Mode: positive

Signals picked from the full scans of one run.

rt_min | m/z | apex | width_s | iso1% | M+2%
3.93 | 643.165 | 1.7e2 | 6 | - | -
3.93 | 664.088 | 1.3e2 | 5 | - | -
3.93 | 613.427 | 7.9e1 | 4 | - | -
3.93 | 627.162 | 7.6e1 | 5 | - | -
3.94 | 515.151 | 9.0e1 | 3 | - | -
3.97 | 757.230 | 2.1e2 | 3 | - | -
3.97 | 640.284 | 6.9e1 | 3 | - | -
3.99 | 595.177 | 3.4e2 | 3 | 35 | -
3.99 | 291.182 | 9.6e1 | 3 | - | -
4.00 | 337.066 | 1.1e2 | 5 | 32 | -
4.00 | 596.189 | 8.9e1 | 4 | - | -
4.03 | 652.822 | 1.6e2 | 3 | 74 | -
4.05 | 433.124 | 1.2e2 | 5 | 26 | -
4.06 | 565.161 | 2.9e3 | 3 | 30 | 8
4.06 | 245.196 | 2.1e2 | 3 | - | -
4.06 | 451.134 | 1.1e2 | 4 | - | -
4.08 | 340.081 | 8.7e2 | 3 | - | -
4.08 | 730.056 | 2.2e2 | 2 | 67 | -
4.08 | 341.089 | 1.6e2 | 5 | - | -
4.08 | 1069.138 | 1.1e2 | 2 | - | -
4.08 | 787.240 | 1.5e2 | 3 | - | -
4.11 | 431.105 | 9.8e1 | 3 | - | -
4.12 | 450.121 | 1.0e3 | 3 | 25 | -
4.12 | 448.112 | 2.1e2 | 4 | - | -
4.14 | 141.965 | 6.9e1 | 25 | - | -
4.15 | 773.204 | 8.1e1 | 3 | 48 | -
4.16 | 565.155 | 4.9e3 | 3 | - | -
4.16 | 566.168 | 1.7e3 | 4 | 26 | -
4.16 | 547.153 | 1.9e2 | 3 | - | -
4.20 | 757.242 | 8.6e1 | 6 | - | -
4.25 | 236.188 | 4.8e2 | 4 | - | -
4.26 | 617.163 | 7.3e1 | 4 | - | -
4.28 | 596.179 | 5.1e3 | 4 | 24 | 5
4.28 | 433.122 | 6.5e2 | 3 | 24 | -
4.28 | 595.758 | 2.3e2 | 3 | - | -
4.29 | 1242.253 | 1.7e2 | 4 | 84 | 40
4.29 | 648.094 | 1.5e2 | 4 | - | -
4.29 | 1189.346 | 1.2e2 | 3 | - | -
4.30 | 649.100 | 1.3e2 | 5 | - | -
4.34 | 480.233 | 6.5e2 | 3 | 27 | 7
4.36 | 741.213 | 7.4e1 | 3 | - | -
4.37 | 179.078 | 1.1e2 | 4 | - | -
4.38 | 757.204 | 7.8e3 | 3 | 32 | 9
4.38 | 565.166 | 5.1e2 | 3 | - | -
4.40 | 771.235 | 6.4e1 | 4 | - | -
4.41 | 787.222 | 4.9e3 | 4 | 34 | 10
4.41 | 626.191 | 4.6e3 | 4 | 23 | 6
4.41 | 463.134 | 2.3e2 | 3 | 35 | -
4.41 | 1411.400 | 1.3e2 | 2 | - | -
4.41 | 625.779 | 1.2e2 | 3 | - | -
4.41 | 678.100 | 1.1e2 | 2 | - | -
4.42 | 483.257 | 1.1e2 | 4 | - | -
4.42 | 1302.279 | 1.0e2 | 4 | 91 | 42
4.43 | 679.104 | 1.1e2 | 4 | 42 | -
4.43 | 819.212 | 6.8e1 | 4 | 45 | -
4.47 | 480.233 | 5.9e2 | 3 | 28 | -
4.49 | 736.748 | 6.7e1 | 3 | 124 | -
4.50 | 482.246 | 3.3e2 | 3 | 28 | -
4.50 | 771.229 | 9.7e1 | 3 | - | -
4.51 | 801.248 | 1.1e2 | 5 | - | -
4.52 | 683.157 | 9.4e2 | 3 | 33 | -
4.52 | 653.150 | 1.1e2 | 3 | 37 | -
4.53 | 579.186 | 1.2e2 | 3 | 26 | -
4.53 | 332.226 | 6.1e1 | 3 | - | -
4.56 | 433.120 | 1.2e3 | 3 | 26 | -
4.57 | 757.211 | 2.0e2 | 4 | 45 | -
4.59 | 787.219 | 1.5e2 | 3 | - | -
4.61 | 581.159 | 1.9e2 | 3 | 30 | -
4.62 | 347.179 | 1.1e2 | 3 | - | -
4.62 | 163.138 | 7.3e1 | 4 | - | -
4.63 | 339.080 | 4.6e2 | 3 | - | -
4.63 | 370.252 | 7.2e1 | 3 | - | -
4.64 | 669.177 | 3.3e2 | 5 | 32 | -
4.64 | 358.149 | 7.3e1 | 3 | - | -
4.65 | 503.198 | 9.6e2 | 4 | 32 | -
4.65 | 311.137 | 2.6e2 | 3 | - | -
4.65 | 341.149 | 2.4e2 | 3 | - | -
4.65 | 538.240 | 1.5e2 | 3 | - | -
4.66 | 757.209 | 5.1e2 | 3 | 42 | 13
4.66 | 323.140 | 2.0e2 | 4 | - | -
4.67 | 787.224 | 2.0e2 | 3 | 38 | -
4.68 | 147.048 | 1.3e2 | 3 | - | -
4.69 | 331.166 | 1.7e2 | 2 | - | -
4.71 | 463.131 | 1.3e3 | 4 | 28 | 7
4.73 | 449.111 | 2.0e3 | 3 | - | -
4.73 | 450.121 | 5.4e2 | 3 | 25 | -
4.73 | 287.065 | 7.4e1 | 4 | - | -
4.74 | 655.199 | 1.3e2 | 3 | 39 | -
4.76 | 479.130 | 2.9e2 | 4 | 29 | 12
4.76 | 321.069 | 2.0e2 | 3 | - | -
4.78 | 801.241 | 1.1e2 | 3 | 39 | -
4.79 | 577.169 | 7.0e1 | 8 | 25 | -
4.79 | 595.175 | 6.7e1 | 4 | 42 | -
4.82 | 758.042 | 6.2e1 | 3 | - | -
4.84 | 855.155 | 6.4e1 | 2 | 49 | 24
4.84 | 147.051 | 6.0e1 | 3 | - | -
4.85 | 801.226 | 9.7e3 | 3 | 32 | -
4.85 | 177.060 | 8.1e1 | 5 | - | -
4.85 | 741.208 | 7.0e3 | 3 | 35 | 8
4.85 | 1571.460 | 7.2e1 | 3 | 85 | -
4.86 | 493.143 | 5.9e2 | 4 | 27 | -
4.86 | 331.089 | 4.9e2 | 4 | - | -
4.87 | 772.227 | 5.4e3 | 4 | 25 | 6
4.88 | 1541.429 | 1.2e2 | 4 | 82 | -
4.88 | 825.142 | 1.1e2 | 4 | - | -
4.89 | 824.147 | 7.6e1 | 5 | - | -
4.90 | 655.199 | 3.6e2 | 4 | - | -
4.90 | 385.139 | 9.6e1 | 3 | - | -
4.91 | 347.090 | 9.4e1 | 4 | - | -
4.94 | 515.167 | 1.4e2 | 3 | 34 | -
4.96 | 579.181 | 4.1e2 | 4 | 32 | -
5.03 | 639.200 | 2.8e3 | 3 | 30 | 8
5.03 | 701.181 | 8.8e1 | 3 | 38 | -
5.03 | 594.282 | 8.8e1 | 17 | - | -
5.05 | 655.196 | 6.3e1 | 4 | - | -
5.06 | 609.191 | 8.1e2 | 3 | 31 | -
5.09 | 577.166 | 2.7e2 | 3 | 33 | -
5.11 | 317.042 | 1.4e2 | 3 | - | -
5.11 | 447.193 | 1.0e2 | 3 | 24 | -
5.11 | 463.171 | 6.3e1 | 3 | - | -
5.12 | 741.213 | 1.1e3 | 3 | 37 | 11
5.12 | 625.187 | 4.1e2 | 4 | 31 | -
5.12 | 307.115 | 7.4e1 | 3 | - | -
5.13 | 787.220 | 1.8e2 | 3 | 43 | -
5.15 | 801.235 | 2.4e2 | 3 | 42 | -
5.16 | 771.223 | 8.4e2 | 4 | 37 | 13
5.17 | 639.201 | 1.3e2 | 3 | - | -
5.18 | 158.966 | 6.0e1 | 7 | - | -
5.20 | 433.122 | 5.0e2 | 4 | 24 | -
5.20 | 503.201 | 1.2e2 | 4 | - | -
5.21 | 357.144 | 6.9e1 | 4 | - | -
5.23 | 353.094 | 5.1e2 | 3 | 18 | -
5.25 | 859.206 | 3.3e2 | 3 | 43 | -
5.29 | 985.276 | 3.0e3 | 3 | 47 | 17
5.29 | 1038.188 | 1.1e2 | 5 | - | -
5.29 | 493.120 | 4.7e3 | 2 | - | -
5.29 | 494.139 | 2.0e3 | 5 | - | -
5.29 | 495.152 | 4.8e2 | 5 | 22 | -
5.29 | 331.091 | 9.9e1 | 4 | - | -
5.30 | 1530.334 | 6.1e1 | 4 | - | -
5.31 | 955.265 | 4.1e2 | 3 | 46 | 18
5.31 | 492.141 | 1.3e2 | 5 | - | -
5.32 | 463.129 | 1.7e3 | 4 | 27 | -
5.32 | 507.127 | 7.0e1 | 5 | - | -
5.33 | 214.185 | 1.5e2 | 5 | - | -
5.34 | 507.118 | 9.6e1 | 4 | - | -
5.43 | 520.242 | 8.5e1 | 4 | - | -
5.46 | 659.208 | 1.4e2 | 3 | - | -
5.46 | 685.199 | 7.3e1 | 5 | - | -
5.49 | 141.965 | 8.1e1 | 61 | - | -
5.49 | 744.226 | 6.0e1 | 4 | - | -
5.50 | 831.245 | 5.2e2 | 4 | 38 | 16
5.51 | 493.144 | 5.2e2 | 4 | - | -
5.51 | 771.226 | 1.6e2 | 5 | 45 | -
5.52 | 719.230 | 5.7e2 | 4 | 41 | 14
5.53 | 689.219 | 8.6e2 | 4 | 36 | -
5.53 | 515.165 | 1.9e2 | 4 | 32 | -
5.53 | 754.274 | 8.5e1 | 5 | - | -
5.56 | 801.238 | 2.2e2 | 4 | - | -
5.56 | 835.279 | 8.5e1 | 3 | - | -
5.63 | 659.207 | 2.3e2 | 4 | 36 | -
5.64 | 719.225 | 1.3e2 | 6 | - | -
5.64 | 599.321 | 8.3e1 | 5 | 34 | -
5.67 | 801.235 | 4.0e2 | 5 | 40 | 16
5.70 | 567.179 | 1.2e2 | 4 | 41 | -
5.71 | 689.218 | 8.9e2 | 4 | 37 | -
5.71 | 741.213 | 1.2e2 | 4 | - | -
5.74 | 771.227 | 2.3e2 | 4 | 41 | -
5.76 | 213.156 | 7.2e1 | 4 | - | -
5.77 | 411.048 | 2.1e2 | 5 | - | -
5.80 | 579.146 | 1.2e2 | 5 | 32 | -
5.83 | 557.177 | 1.6e2 | 4 | 37 | -
5.99 | 211.140 | 6.4e1 | 5 | - | -
6.04 | 699.203 | 2.1e2 | 5 | 38 | -
6.06 | 659.205 | 1.3e2 | 5 | 39 | -
6.06 | 158.968 | 7.7e1 | 84 | - | -
6.12 | 689.219 | 2.4e2 | 5 | - | -
6.14 | 690.233 | 7.6e1 | 4 | - | -
6.22 | 113.969 | 7.1e1 | 65 | - | -
6.25 | 158.970 | 6.1e1 | 7 | - | -
6.27 | 689.218 | 1.1e2 | 5 | 40 | -
6.27 | 287.065 | 9.9e1 | 4 | - | -
6.29 | 430.140 | 6.3e1 | 5 | - | -
6.32 | 669.196 | 7.1e1 | 4 | - | -
6.36 | 141.964 | 1.0e2 | 58 | - | -
6.38 | 796.270 | 2.7e2 | 5 | 41 | 12
6.38 | 801.233 | 1.3e2 | 5 | 39 | -
6.38 | 761.238 | 1.2e3 | 5 | 37 | 12
6.38 | 557.173 | 5.4e2 | 5 | 29 | 9
6.38 | 797.286 | 1.1e2 | 5 | 31 | -
6.39 | 547.301 | 6.6e1 | 5 | - | -
6.40 | 873.189 | 7.9e1 | 6 | - | -
6.97 | 599.316 | 8.7e1 | 4 | - | -
6.98 | 113.969 | 6.4e1 | 53 | - | -
6.99 | 497.157 | 9.4e1 | 3 | 38 | -
7.04 | 331.084 | 1.0e3 | 6 | - | -
7.04 | 332.092 | 2.3e2 | 6 | - | -
7.06 | 158.966 | 7.8e1 | 24 | - | -
7.07 | 527.164 | 3.9e2 | 7 | 33 | -
7.11 | 301.081 | 1.2e2 | 6 | - | -
